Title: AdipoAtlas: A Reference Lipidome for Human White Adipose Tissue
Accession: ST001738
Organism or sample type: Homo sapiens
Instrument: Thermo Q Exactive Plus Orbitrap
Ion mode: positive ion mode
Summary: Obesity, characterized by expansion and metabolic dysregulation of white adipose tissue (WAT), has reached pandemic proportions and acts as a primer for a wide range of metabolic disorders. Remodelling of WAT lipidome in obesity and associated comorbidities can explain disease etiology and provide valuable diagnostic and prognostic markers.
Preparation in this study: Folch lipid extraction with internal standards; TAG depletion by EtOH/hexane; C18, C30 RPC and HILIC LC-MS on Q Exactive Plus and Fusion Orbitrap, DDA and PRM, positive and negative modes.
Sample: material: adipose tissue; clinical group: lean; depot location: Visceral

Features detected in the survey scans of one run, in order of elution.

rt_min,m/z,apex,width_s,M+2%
0.03,160.023,1.2e6,2,-
0.03,159.066,3.9e5,2,-
0.04,214.095,4.5e5,2,-
0.04,214.023,2.8e5,3,-
0.05,157.170,8.8e5,2,-
0.05,151.012,7.4e5,2,-
0.05,203.032,6.3e5,3,-
0.05,185.959,5.1e5,2,-
0.05,162.006,4.5e5,2,-
0.05,238.067,3.4e5,2,-
0.05,167.000,3.1e5,2,-
0.05,154.134,3.1e5,8,-
0.05,205.028,2.8e5,2,-
0.05,249.003,2.5e5,2,-
0.05,203.945,2.5e5,2,-
0.05,156.113,2.3e5,10,-
0.05,155.093,2.2e5,8,-
0.06,152.948,1.0e6,4,-
0.06,183.149,5.9e5,3,-
0.06,245.078,3.0e5,14,-
0.06,198.951,3.0e5,2,-
0.06,220.167,2.8e5,4,-
0.06,208.181,2.2e5,3,-
0.06,151.098,1.7e6,3,-
0.06,184.181,7.6e5,3,-
0.06,155.118,7.0e5,3,-
0.06,154.097,4.7e5,10,-
0.06,185.165,4.5e5,3,-
0.06,169.145,4.1e5,9,-
0.06,169.108,3.9e5,10,-
0.06,157.084,2.8e5,23,-
0.06,160.987,2.7e5,3,-
0.06,183.124,2.1e5,10,-
0.07,154.947,4.8e5,4,-
0.07,415.776,2.9e5,4,-
0.08,176.983,1.8e6,26,-
0.08,324.845,9.9e5,4,-
0.08,413.778,4.5e5,3,-
0.08,326.844,3.8e5,4,-
0.09,218.009,8.0e5,19,-
0.09,232.119,3.4e5,14,-
0.09,173.079,3.0e5,25,-
0.12,213.020,4.1e5,4,-
0.12,214.095,3.2e5,7,-
0.12,153.113,2.6e6,10,-
0.12,165.113,1.9e6,10,-
0.12,178.109,1.3e6,10,-
0.12,192.124,1.2e6,10,-
0.12,167.129,1.1e6,10,-
0.12,190.109,1.0e6,11,-
0.12,180.124,8.2e5,7,-
0.12,176.093,8.0e5,11,-
0.12,177.113,7.3e5,10,-
0.12,179.129,6.9e5,11,-
0.12,194.140,6.4e5,10,-
0.12,155.129,5.9e5,10,-
0.12,204.124,5.9e5,11,-
0.12,206.140,5.4e5,10,-
0.12,152.118,5.1e5,10,-
0.12,167.093,4.9e5,8,-
0.12,219.135,4.7e5,8,-
0.12,175.098,4.6e5,9,-
0.12,181.108,4.5e5,10,-
0.12,217.119,4.4e5,10,-
0.12,231.135,3.9e5,11,-
0.12,233.151,3.7e5,10,-
0.12,181.145,3.6e5,7,-
0.12,164.093,3.4e5,11,-
0.12,208.156,3.3e5,10,-
0.12,183.088,3.2e5,9,-
0.12,206.104,3.1e5,7,-
0.12,208.119,3.0e5,11,-
0.12,229.120,3.0e5,11,-
0.12,221.151,2.9e5,4,-
0.12,191.129,2.4e5,10,-
0.12,205.120,2.4e5,5,-
0.12,196.156,2.4e5,6,-
0.12,218.140,2.4e5,10,-
0.12,216.124,2.3e5,9,-
0.13,297.942,2.2e5,25,-
0.13,215.104,2.2e5,11,-
0.14,158.978,8.7e5,11,-
0.15,198.996,2.5e5,6,-
0.16,176.023,1.1e6,17,-
0.17,162.969,1.7e6,11,-
0.17,161.968,1.1e6,27,-
0.17,179.978,3.7e5,26,-
0.18,163.967,2.2e5,26,-
0.18,171.149,6.4e5,33,-
0.18,213.020,2.3e5,2,-
0.19,160.973,3.5e5,27,-
0.20,201.072,1.1e6,25,16
0.21,223.096,3.8e5,11,-
0.23,164.967,8.9e5,14,-
0.23,214.095,2.7e5,6,-
0.24,162.969,1.6e6,7,-
0.24,163.969,3.2e5,26,-
0.25,210.058,1.1e6,13,-
0.25,160.970,3.7e5,27,-
0.26,202.994,2.0e6,28,-
0.26,183.061,1.6e6,23,-
0.26,193.986,5.9e5,26,-
0.26,320.958,4.8e5,23,-
0.26,159.016,2.7e5,26,-
0.26,205.048,2.6e5,26,-
0.26,167.048,2.6e5,26,-
0.26,315.964,2.3e5,23,-
0.26,322.956,2.1e5,22,-
0.27,165.051,1.8e6,21,-
0.27,203.995,1.3e6,15,47
0.27,204.994,5.3e5,25,-
0.27,184.144,2.7e5,27,-
0.29,198.997,3.1e5,5,-
0.30,153.113,1.5e6,12,-
0.30,163.098,1.5e6,7,-
0.30,165.113,1.2e6,6,-
0.30,210.058,1.0e6,11,-
0.30,201.997,5.8e5,26,-
0.30,161.082,4.0e5,5,-
0.30,206.140,3.5e5,7,-
0.30,235.012,2.8e5,19,-
0.30,184.062,2.2e5,24,-
0.30,213.019,2.1e5,6,-
0.31,185.059,2.9e5,20,-
0.31,199.006,2.2e5,30,-
0.31,201.002,3.0e5,23,-
0.31,186.112,2.4e5,26,-
0.32,164.967,7.8e5,12,-
0.32,165.965,2.5e5,25,-
0.34,177.055,7.3e5,30,-
0.36,158.978,8.0e5,14,-
0.37,170.129,2.8e5,28,-
0.37,165.113,1.1e6,5,-
0.37,206.140,3.8e5,5,-
0.37,233.151,2.6e5,13,-
0.38,218.009,4.6e5,7,-
0.39,174.957,3.5e5,19,-
0.40,162.969,1.4e6,6,-
0.41,199.189,7.6e5,34,-
0.41,163.133,3.1e5,30,-
0.44,165.113,8.3e5,2,-
0.45,204.124,2.8e5,3,-
0.48,165.048,5.6e5,6,-
0.48,214.095,2.2e5,16,-
0.49,292.284,5.0e5,6,-
0.49,202.013,3.8e5,6,-
0.49,547.240,2.2e5,5,-
0.50,319.284,4.4e5,5,-
0.50,203.971,4.3e5,6,-
0.50,215.978,4.2e5,5,-
0.50,250.992,3.5e5,5,-
0.50,354.239,3.2e5,6,-
0.50,355.215,2.8e5,5,-
0.50,331.958,2.5e5,6,-
0.50,320.316,2.2e5,5,-
0.50,416.267,1.3e6,5,-
0.50,440.267,1.2e6,6,6
0.50,336.311,1.0e6,5,-
0.50,201.976,1.0e6,6,-
0.50,529.230,9.4e5,6,17
0.50,444.299,5.4e5,5,-
0.50,184.003,4.8e5,6,-
0.50,364.342,4.4e5,5,-
0.50,497.257,4.2e5,5,-
0.50,275.258,4.0e5,6,-
0.50,372.241,3.6e5,5,-
0.50,243.117,3.6e5,6,-
0.50,515.268,2.8e5,5,-
0.51,488.325,5.0e5,5,-
0.52,213.033,2.3e6,5,5
0.52,460.294,1.3e6,6,-
0.52,169.086,3.6e5,5,-
0.52,532.351,2.3e5,4,-
0.52,421.223,2.3e5,6,-
0.53,504.320,7.1e5,5,-
0.53,492.324,6.6e5,4,-
0.53,475.297,5.5e5,4,-
0.53,230.059,3.4e5,5,-
0.55,163.098,9.0e5,5,-
0.56,922.786,6.3e5,3,-
0.56,925.805,5.2e5,3,-
0.56,824.762,5.0e5,3,-
0.56,897.774,4.3e5,3,-
0.56,860.770,3.6e5,3,-
0.56,863.789,3.5e5,3,-
0.56,950.817,3.3e5,3,-
0.56,889.805,2.2e5,2,-
0.57,845.742,4.1e5,3,-
0.57,836.771,3.3e5,3,-
0.57,929.836,3.3e5,2,-
0.57,607.548,3.0e5,3,-
0.57,664.588,2.5e5,2,-
0.57,931.852,2.4e5,2,-
0.57,708.512,2.0e6,9,-
0.57,587.545,3.9e5,3,-
0.57,547.472,3.5e5,2,-
0.57,661.560,2.4e5,2,-
0.58,427.265,1.2e6,2,-
0.58,521.657,6.6e5,2,-
0.58,767.695,4.1e5,3,-
0.58,702.214,4.1e5,2,-
0.58,663.576,4.0e5,3,-
0.58,488.395,4.0e5,2,-
0.58,370.033,4.0e5,2,-
0.59,425.288,1.0e6,2,-
0.59,640.393,8.3e5,2,-
0.60,423.326,1.8e6,9,-
0.60,324.217,1.2e6,10,-
0.60,724.967,1.2e6,3,-
0.61,422.311,2.6e6,9,-
0.61,568.428,2.3e6,7,-
0.61,530.457,1.9e6,10,-
0.61,383.331,1.8e6,7,-
0.61,570.444,1.8e6,7,-
0.61,174.957,1.8e6,5,-
0.61,583.377,1.3e6,3,-
0.62,165.051,2.4e6,7,-
0.62,520.509,2.4e6,8,-
0.62,431.316,2.4e6,8,-
0.62,193.086,2.1e6,7,-
0.62,934.640,1.7e6,9,-
0.62,349.237,1.7e6,8,-
0.62,646.613,1.5e6,10,-
0.62,461.273,1.4e6,2,-
0.62,613.310,1.4e6,4,-
0.62,494.369,1.3e6,4,-
0.62,307.263,1.3e6,8,-
0.62,630.619,1.2e6,6,-
0.62,620.634,1.1e6,5,-
0.63,634.541,2.5e6,8,-
0.63,452.322,2.4e6,8,-
0.63,372.275,2.2e6,7,-
0.63,303.232,2.1e6,7,-
0.63,277.180,2.1e6,7,-
0.63,805.707,1.9e6,8,-
0.63,351.294,1.9e6,7,-
0.63,378.285,1.8e6,8,-
0.63,287.237,1.8e6,8,-
0.63,269.248,1.8e6,7,-
0.63,255.232,1.6e6,8,-
0.63,331.002,1.5e6,6,-
0.63,209.117,1.5e6,6,-
0.63,844.739,1.5e6,5,-
0.63,634.651,1.3e6,6,-
0.63,392.373,1.2e6,4,-
0.63,360.181,1.2e6,5,-
0.63,342.300,1.2e6,6,-
0.63,450.343,1.2e6,9,-
0.63,283.149,1.1e6,6,-
0.63,297.243,8.4e5,3,-
0.63,582.510,2.6e6,8,-
0.63,556.494,2.1e6,7,-
0.63,223.097,1.7e6,8,-
0.63,366.373,1.6e6,8,-
0.63,255.196,1.6e6,7,-
0.63,301.216,1.5e6,7,-
0.63,273.221,1.5e6,6,-
0.63,226.123,1.5e6,6,-
0.63,660.556,1.5e6,5,-
0.63,400.306,1.4e6,8,-
0.63,423.347,1.4e6,6,-
0.63,536.504,1.4e6,9,-
0.63,248.230,1.2e6,4,-
0.64,289.237,2.6e6,7,-
0.64,599.391,2.4e6,8,-
0.64,251.164,2.1e6,7,-
0.64,371.316,2.0e6,7,-
0.64,566.411,2.0e6,7,-
0.64,606.544,1.9e6,7,-
0.64,818.723,1.8e6,6,-
0.64,253.144,1.7e6,6,-
0.64,792.708,1.7e6,6,-
0.64,358.259,1.6e6,9,-
0.64,406.353,1.6e6,7,-
0.64,870.755,1.3e6,8,-
0.64,460.255,1.3e6,8,-
0.64,358.201,1.2e6,5,-
0.64,766.692,1.2e6,6,-
0.64,449.326,1.2e6,7,-
0.64,650.646,1.1e6,5,-
0.65,343.154,2.5e6,7,-
0.65,235.169,2.4e6,7,-
0.65,416.366,2.2e6,8,-
0.65,419.315,2.0e6,8,-
0.65,211.054,1.6e6,7,-
0.65,169.122,1.4e6,9,-
0.65,259.191,1.3e6,5,-
0.65,337.274,1.3e6,6,-
0.65,227.128,1.2e6,8,-
0.65,924.801,1.2e6,6,-
0.65,928.833,1.2e6,5,-
0.65,303.290,1.1e6,7,-
0.65,927.821,1.1e6,5,-
0.65,277.216,1.1e6,3,-
0.65,319.227,9.7e5,8,-
0.66,586.541,2.4e6,6,-
0.66,447.384,2.4e6,7,-
0.66,270.243,2.3e6,11,-
0.66,330.264,2.3e6,10,-
0.66,440.410,2.2e6,9,-
0.66,557.393,2.2e6,5,-
0.66,195.138,2.0e6,8,-
0.66,151.112,1.9e6,7,-
0.66,289.216,1.9e6,7,-
0.66,550.556,1.7e6,7,-
0.66,277.128,1.6e6,7,-
0.66,285.079,1.5e6,8,-
0.66,306.264,1.5e6,8,-
0.66,796.740,1.5e6,6,-
0.66,640.589,1.5e6,6,-
0.66,288.253,1.4e6,13,-
0.66,662.572,1.4e6,7,-
0.66,230.175,1.4e6,8,-
0.66,523.473,1.3e6,6,-
0.66,225.185,1.3e6,8,-
0.66,617.512,1.2e6,3,-
0.66,246.170,1.2e6,6,-
0.66,289.253,1.2e6,6,-
0.66,604.538,1.2e6,6,-
0.66,340.285,1.1e6,9,-
0.66,321.243,1.1e6,7,-
0.66,267.196,1.0e6,5,-
0.66,295.101,1.0e6,8,-
0.67,264.254,2.6e6,8,-
0.67,664.661,2.5e6,5,-
0.67,281.138,2.5e6,8,-
0.67,610.416,2.3e6,14,-
0.67,292.285,2.2e6,8,-
0.67,249.185,2.2e6,8,-
0.67,261.243,2.2e6,8,-
0.67,862.786,2.2e6,6,-
0.67,607.622,2.2e6,5,-
0.67,181.122,2.0e6,7,-
0.67,450.379,2.0e6,8,-
0.67,558.510,1.9e6,6,-
0.67,930.849,1.8e6,4,-
0.67,428.366,1.8e6,7,-
0.67,592.406,1.8e6,6,-
0.67,450.393,1.6e6,7,-
0.67,649.633,1.6e6,8,-
0.67,551.504,1.5e6,5,-
0.67,417.336,1.5e6,6,-
0.67,229.144,1.5e6,4,-
0.67,344.243,1.4e6,7,-
0.67,340.357,1.4e6,8,-
0.67,564.397,1.4e6,7,-
0.67,233.211,1.4e6,6,-
0.67,456.296,1.3e6,6,-
0.67,153.091,1.3e6,9,-
0.67,228.232,1.3e6,8,-
0.67,341.269,1.2e6,6,-
0.67,196.063,1.2e6,6,-
0.67,221.154,1.2e6,6,-
0.67,179.107,1.2e6,8,-
0.67,471.329,1.1e6,7,-
0.67,241.180,1.1e6,6,-
0.67,358.295,9.5e5,4,-
0.68,172.097,2.5e6,10,-
0.68,370.295,2.3e6,8,-
0.68,239.085,2.2e6,7,-
0.68,354.337,1.9e6,9,-
0.68,197.117,1.8e6,6,-
0.68,223.133,1.7e6,7,-
0.68,480.426,1.5e6,10,-
0.68,273.185,1.5e6,7,-
0.68,256.227,1.5e6,11,-
0.68,295.227,1.4e6,5,-
0.68,244.191,1.4e6,10,-
0.68,716.473,1.4e6,7,-
0.68,185.117,1.4e6,7,-
0.68,241.216,1.2e6,5,-
0.68,360.238,1.2e6,8,-
0.68,399.308,1.2e6,5,-
0.68,334.311,1.1e6,9,-
0.68,361.295,1.1e6,5,-
0.69,325.201,2.3e6,7,-
0.69,404.350,2.3e6,7,-
0.69,286.144,2.3e6,7,-
0.69,193.159,2.3e6,11,-
0.69,377.326,2.2e6,10,-
0.69,235.191,2.1e6,5,-
0.69,494.405,2.1e6,10,-
0.69,473.265,2.1e6,6,-
0.69,225.149,2.1e6,8,-
0.69,253.180,2.0e6,8,-
0.69,312.326,1.9e6,8,-
0.69,158.013,1.9e6,12,-
0.69,324.290,1.9e6,13,-
0.69,155.107,1.8e6,11,-
0.69,436.400,1.7e6,8,-
0.69,279.232,1.7e6,8,-
0.69,554.390,1.7e6,10,-
0.69,453.167,1.7e6,5,-
0.69,239.164,1.7e6,9,-
0.69,225.196,1.5e6,7,-
0.69,223.169,1.5e6,7,-
0.69,376.306,1.5e6,10,-
0.69,425.288,1.5e6,4,-
0.69,278.248,1.5e6,10,-
0.69,355.245,1.4e6,6,-
